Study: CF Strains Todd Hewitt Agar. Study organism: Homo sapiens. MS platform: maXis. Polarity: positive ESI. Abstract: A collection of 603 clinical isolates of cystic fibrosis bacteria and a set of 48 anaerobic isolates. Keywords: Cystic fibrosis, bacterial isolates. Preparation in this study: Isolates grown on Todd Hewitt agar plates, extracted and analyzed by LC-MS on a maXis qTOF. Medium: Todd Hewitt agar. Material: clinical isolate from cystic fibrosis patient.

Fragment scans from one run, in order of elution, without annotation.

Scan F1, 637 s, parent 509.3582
509.357(100.0),
397.235(22.5),
469.336(17.9),
371.152(15.7),
201.153(11.7),
507.366(11.3),
507.325(11.2),
226.948(10.8),
52.992(10.6),
254.243(10.6),
311.278(10.1),
142.938(9.9),
346.791(9.9),
175.057(9.7)

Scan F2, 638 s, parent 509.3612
509.358(100.0),
397.230(34.7),
469.337(20.9),
507.378(17.8),
293.185(16.7),
90.976(14.3),
327.826(14.1),
203.182(12.8),
315.982(12.6),
244.929(12.4),
503.576(12.2),
283.263(11.8),
470.340(11.6),
372.179(11.4)

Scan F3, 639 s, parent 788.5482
788.547(100.0),
785.520(46.8),
786.012(43.8),
786.530(37.2),
203.128(34.9),
785.625(26.6),
786.589(26.3),
87.046(25.9),
704.470(25.9),
497.421(25.6),
676.447(25.6),
263.022(20.9),
747.003(19.3),
319.202(18.9)

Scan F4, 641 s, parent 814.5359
814.538(100.0),
261.169(22.4),
812.071(20.3),
492.300(19.9),
461.303(18.5),
200.153(16.9),
243.947(16.9),
186.124(16.7),
87.045(16.2),
342.776(16.0),
421.237(16.0),
200.124(15.3),
806.173(14.7),
229.142(14.4)

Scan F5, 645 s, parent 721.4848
721.481(100.0),
285.094(32.0),
265.072(27.1),
221.084(18.3),
267.085(17.2),
577.510(16.8),
467.350(15.8),
203.128(15.6),
566.313(15.4),
335.220(15.2),
250.910(14.8),
464.904(14.4),
313.266(13.8),
229.150(13.3)

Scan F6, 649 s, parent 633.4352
633.432(100.0),
521.310(61.4),
409.181(47.4),
631.404(34.0),
522.314(26.8),
465.279(22.8),
522.497(22.8),
182.000(21.3),
418.712(20.4),
240.054(20.1),
226.952(19.8),
438.169(19.8),
269.876(19.2),
314.669(18.8)

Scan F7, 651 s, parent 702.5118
702.512(100.0),
645.367(77.2),
589.305(44.6),
644.374(43.2),
646.374(41.7),
589.377(35.0),
226.955(23.3),
505.322(21.3),
488.299(20.2),
162.050(18.8),
594.393(17.3),
698.955(16.2),
244.849(16.0),
634.992(16.0)

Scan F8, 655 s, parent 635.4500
635.449(100.0),
633.435(43.2),
523.330(15.6),
521.308(8.6),
524.335(7.3),
525.334(6.9),
409.186(4.8),
305.171(4.7),
522.309(4.6),
632.404(4.5),
468.272(4.4),
382.965(4.1),
362.822(4.1),
196.865(3.9)

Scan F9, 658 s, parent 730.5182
730.516(100.0),
728.497(46.3),
727.458(29.5),
194.999(23.1),
226.953(22.1),
619.330(20.5),
686.451(18.6),
616.369(17.4),
728.993(16.1),
369.226(15.1),
95.085(14.7),
235.155(14.3),
251.091(14.1),
339.183(14.1)

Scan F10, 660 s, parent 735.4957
735.497(100.0),
733.480(77.4),
239.090(22.6),
297.096(16.2),
733.986(14.5),
195.105(12.5),
279.161(12.4),
698.952(12.2),
731.521(12.2),
733.660(11.6),
221.076(11.0),
306.208(11.0),
423.768(11.0),
621.355(10.9)

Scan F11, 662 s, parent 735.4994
735.499(100.0),
733.484(55.4),
239.092(32.0),
257.100(26.9),
731.535(15.2),
362.925(13.0),
240.100(12.5),
673.467(11.9),
221.080(11.8),
623.363(11.8),
258.104(10.0),
732.509(9.9),
237.080(9.7),
163.035(8.9)

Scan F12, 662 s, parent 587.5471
587.546(100.0),
585.537(14.9),
284.285(12.6),
117.099(11.8),
158.959(10.6),
337.984(10.0),
294.933(9.6),
133.084(9.3),
158.999(9.3),
282.203(9.3),
585.394(9.3),
311.344(9.2),
82.944(8.9),
135.003(8.6)

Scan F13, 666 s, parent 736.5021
734.486(100.0),
736.497(91.4),
239.093(82.8),
733.479(66.5),
226.946(56.2),
240.093(39.3),
257.104(39.3),
193.085(36.6),
733.539(34.1),
211.095(33.1),
647.425(32.4),
158.961(28.6),
296.930(25.2),
235.092(24.1)

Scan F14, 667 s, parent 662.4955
662.492(100.0),
550.367(21.5),
552.331(18.9),
420.304(14.2),
252.869(13.3),
258.889(12.5),
175.033(11.8),
218.919(11.6),
231.177(11.6),
342.874(11.6),
392.243(11.6),
601.963(11.4),
309.170(11.2),
371.152(11.2)

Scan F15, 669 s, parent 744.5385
744.536(100.0),
742.518(45.2),
632.416(16.0),
213.078(15.1),
496.273(13.2),
645.366(12.7),
322.927(11.5),
176.071(11.3),
723.592(11.0),
253.062(10.5),
117.091(10.4),
477.313(9.3),
666.520(9.1),
742.884(9.1)

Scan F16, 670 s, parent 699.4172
699.410(100.0),
312.307(16.5),
186.123(15.2),
265.251(14.8),
200.119(14.6),
200.944(13.5),
203.134(13.5),
242.849(13.5),
124.107(13.1),
213.078(13.1),
679.997(12.7),
266.901(12.4),
362.914(12.4),
472.863(12.4)

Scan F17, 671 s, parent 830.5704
830.574(100.0),
828.556(13.7),
770.556(8.7),
352.179(7.9),
771.560(6.2),
826.604(5.1),
774.551(5.0),
334.165(4.6),
249.114(4.5),
365.367(3.7),
203.136(3.5),
481.804(3.5),
260.167(3.4),
455.839(3.4)

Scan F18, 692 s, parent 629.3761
629.375(100.0),
158.963(19.9),
137.023(15.0),
376.912(14.8),
162.997(14.3),
90.984(14.1),
627.373(13.4),
226.954(13.2),
429.276(12.9),
178.161(12.7),
383.104(12.2),
261.149(12.0),
371.172(12.0),
322.878(11.8)

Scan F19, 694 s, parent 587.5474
587.547(100.0),
216.923(20.6),
158.960(14.4),
226.952(12.8),
459.327(12.0),
82.945(10.8),
218.915(9.9),
585.498(9.6),
268.108(8.8),
212.797(8.4),
212.122(8.3),
324.953(8.3),
136.078(8.2),
95.085(8.1)

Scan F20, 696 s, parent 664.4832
661.463(100.0),
200.957(97.0),
226.951(83.8),
662.472(68.6),
362.925(68.1),
664.483(62.7),
283.266(41.7),
551.364(37.8),
421.338(37.2),
301.155(32.8),
523.462(32.8),
506.377(31.9),
349.256(31.4),
220.078(29.9)

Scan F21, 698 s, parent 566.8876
226.951(100.0),
158.963(28.1),
176.066(27.0),
310.310(21.1),
378.058(20.0),
118.087(16.3),
163.002(16.3),
78.979(16.1),
158.992(15.4),
254.154(14.1),
496.986(13.8),
265.177(13.4),
299.337(13.4),
457.191(13.4)

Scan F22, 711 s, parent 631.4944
530.377(100.0),
474.315(76.1),
586.438(68.2),
475.312(33.5),
629.412(21.8),
587.439(15.6),
531.376(15.2),
629.104(14.7),
324.219(12.0),
418.231(12.0),
628.550(12.0),
226.953(11.7),
585.394(11.5),
532.392(11.3)

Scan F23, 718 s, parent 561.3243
559.379(100.0),
561.324(71.7),
559.515(64.5),
226.954(20.0),
457.279(20.0),
199.139(16.0),
515.315(15.5),
559.291(14.5),
223.023(13.0),
197.040(12.1),
288.945(12.1),
310.321(12.1),
138.907(11.9),
158.959(11.9)

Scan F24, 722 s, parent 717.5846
497.387(100.0),
498.390(23.5),
441.314(19.6),
498.440(12.5),
452.400(10.2),
90.997(9.5),
226.999(9.5),
717.583(9.4),
199.180(7.6),
278.203(7.6),
671.616(7.3),
85.047(7.2),
136.089(7.0),
141.008(7.0)

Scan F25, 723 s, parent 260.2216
175.101(100.0),
260.221(82.6),
147.099(53.2),
146.093(48.9),
188.112(41.7),
176.110(22.6),
174.094(17.6),
148.102(13.0),
189.165(11.0),
119.102(10.8),
80.945(10.6),
186.103(10.4),
118.095(10.3),
130.091(10.1)

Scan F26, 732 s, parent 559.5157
559.517(100.0),
216.922(42.6),
226.950(37.1),
218.916(15.6),
158.962(14.6),
90.975(14.0),
548.768(14.0),
352.896(13.6),
208.978(13.5),
128.948(12.5),
298.969(12.5),
171.097(12.0),
308.961(12.0),
175.036(11.3)

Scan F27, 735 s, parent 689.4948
689.491(100.0),
226.952(25.4),
577.366(20.1),
577.446(13.7),
216.922(13.1),
430.919(11.2),
177.056(10.9),
685.437(10.9),
102.087(10.4),
409.938(10.4),
186.126(10.3),
648.784(10.3),
138.067(10.1),
176.073(9.5)

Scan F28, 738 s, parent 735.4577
735.459(100.0),
226.953(30.2),
158.965(20.7),
216.923(14.6),
320.867(12.4),
337.974(11.5),
362.923(11.3),
732.475(11.1),
341.128(10.0),
198.870(9.8),
184.068(9.6),
376.800(9.6),
195.012(9.3),
134.999(9.1)

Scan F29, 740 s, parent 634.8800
226.950(100.0),
158.964(28.5),
631.404(22.7),
632.407(22.4),
208.964(18.9),
296.918(18.7),
89.059(18.0),
356.953(16.4),
232.119(15.9),
132.107(15.6),
153.166(15.6),
310.025(15.4),
434.843(15.2),
311.293(15.0)

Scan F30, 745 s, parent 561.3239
559.519(100.0),
559.386(77.0),
561.323(52.1),
515.315(17.8),
292.967(16.2),
162.055(14.4),
350.961(14.0),
152.974(13.8),
481.985(13.3),
176.068(12.9),
301.998(12.4),
407.146(12.4),
218.916(12.2),
122.980(12.0)

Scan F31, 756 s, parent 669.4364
669.435(100.0),
226.951(23.3),
158.963(18.3),
216.921(9.8),
341.193(9.0),
210.806(8.9),
486.384(8.0),
86.106(7.9),
599.136(7.6),
191.004(7.2),
571.057(7.2),
253.887(7.1),
282.309(7.1),
387.250(7.1)

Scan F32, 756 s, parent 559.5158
559.514(100.0),
226.949(52.0),
158.961(46.4),
216.925(29.8),
163.002(19.3),
287.045(17.2),
366.018(17.2),
379.950(17.2),
304.732(16.4),
352.895(16.1),
87.043(15.6),
230.998(15.6),
262.183(15.6),
279.275(15.6)

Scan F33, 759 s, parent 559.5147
559.515(100.0),
158.961(44.6),
226.954(26.0),
291.122(15.1),
196.993(13.7),
173.103(12.7),
222.977(12.7),
379.214(12.5),
90.978(12.3),
425.338(12.3),
216.928(11.9),
176.066(11.3),
154.967(11.1),
252.875(11.1)

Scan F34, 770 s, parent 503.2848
503.285(100.0),
301.012(23.8),
501.325(18.2),
184.886(17.3),
155.089(14.3),
202.905(13.0),
500.424(12.5),
162.050(11.5),
458.287(11.5),
500.529(11.5),
403.289(11.3),
457.279(11.3),
168.080(10.8),
501.424(10.8)

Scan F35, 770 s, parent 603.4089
603.408(100.0),
537.393(54.7),
538.395(22.5),
399.009(17.4),
600.535(14.3),
135.006(13.4),
205.122(12.7),
538.485(12.7),
459.384(11.8),
369.201(11.4),
414.294(11.4),
601.448(10.7),
601.485(10.7),
539.403(9.8)

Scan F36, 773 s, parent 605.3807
537.395(100.0),
603.413(41.1),
538.396(19.2),
540.381(13.7),
605.388(13.6),
539.398(11.7),
175.133(9.0),
336.981(9.0),
175.039(8.1),
485.583(8.1),
355.065(7.6),
199.133(7.4),
340.299(7.3),
279.847(7.1)

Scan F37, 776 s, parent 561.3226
559.382(100.0),
561.326(51.5),
559.512(31.5),
158.963(20.0),
559.453(13.4),
258.112(12.4),
437.141(11.8),
514.686(11.4),
558.173(11.4),
90.980(11.2),
256.973(11.2),
221.056(10.8),
539.397(10.8),
299.309(10.6)

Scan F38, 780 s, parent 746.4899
663.451(100.0),
607.393(87.2),
551.328(56.0),
495.264(48.4),
608.391(30.9),
552.326(30.7),
496.265(18.8),
226.947(18.6),
664.460(15.6),
171.100(12.1),
609.406(12.1),
677.413(11.9),
358.952(11.6),
607.485(11.6)

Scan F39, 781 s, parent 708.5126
607.394(100.0),
663.454(90.1),
551.330(83.1),
495.266(57.4),
664.458(40.4),
608.393(39.0),
552.332(33.8),
496.270(30.6),
609.391(13.1),
665.463(12.8),
439.196(8.7),
553.333(6.9),
495.347(6.5),
666.463(4.8)

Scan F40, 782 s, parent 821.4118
685.438(100.0),
686.437(62.6),
687.442(17.2),
158.156(14.8),
819.628(12.5),
685.537(11.6),
156.139(11.5),
148.934(7.3),
174.952(7.3),
163.005(7.2),
439.151(6.9),
572.933(6.9),
161.104(6.5),
379.913(6.4)

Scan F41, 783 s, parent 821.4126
685.435(100.0),
686.439(49.9),
687.438(10.9),
156.143(8.3),
158.092(7.5),
242.926(6.7),
439.368(4.8),
179.126(4.7),
161.107(4.3),
112.116(4.2),
704.444(4.0),
226.952(4.0),
430.923(4.0),
685.525(4.0)

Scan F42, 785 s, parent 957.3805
226.951(100.0),
685.435(25.5),
686.433(22.9),
158.963(14.5),
294.223(12.9),
294.942(12.0),
87.042(11.6),
229.135(11.6),
687.449(11.6),
298.023(11.4),
270.861(11.2),
227.966(10.8),
259.166(10.8),
326.875(10.6)

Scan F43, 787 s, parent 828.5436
166.098(100.0),
124.086(35.3),
685.429(23.8),
165.112(22.3),
686.437(16.2),
389.954(11.7),
125.090(11.5),
164.121(11.5),
165.133(10.5),
266.019(9.5),
150.015(9.1),
91.940(9.0),
163.907(9.0),
226.956(9.0)

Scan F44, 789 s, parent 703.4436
226.951(100.0),
607.391(41.9),
701.407(35.1),
663.456(34.2),
551.328(27.7),
158.961(19.9),
298.024(17.4),
362.924(15.8),
200.952(15.6),
495.270(14.1),
439.201(13.8),
294.943(11.6),
286.143(11.2),
216.923(10.9)

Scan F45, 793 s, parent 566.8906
226.953(100.0),
158.966(61.8),
90.976(49.6),
227.954(16.7),
184.892(16.0),
226.879(10.3),
124.937(8.8),
281.286(8.4),
159.110(7.4),
149.058(7.2),
565.274(7.1),
160.968(6.9),
159.965(6.8),
60.952(6.7)

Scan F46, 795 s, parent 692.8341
226.952(100.0),
216.919(35.3),
551.499(32.9),
239.238(21.5),
422.881(20.9),
607.388(19.4),
495.255(18.9),
552.497(18.3),
430.916(17.0),
420.893(16.8),
101.024(15.3),
254.833(15.1),
90.976(14.6),
551.332(14.6)
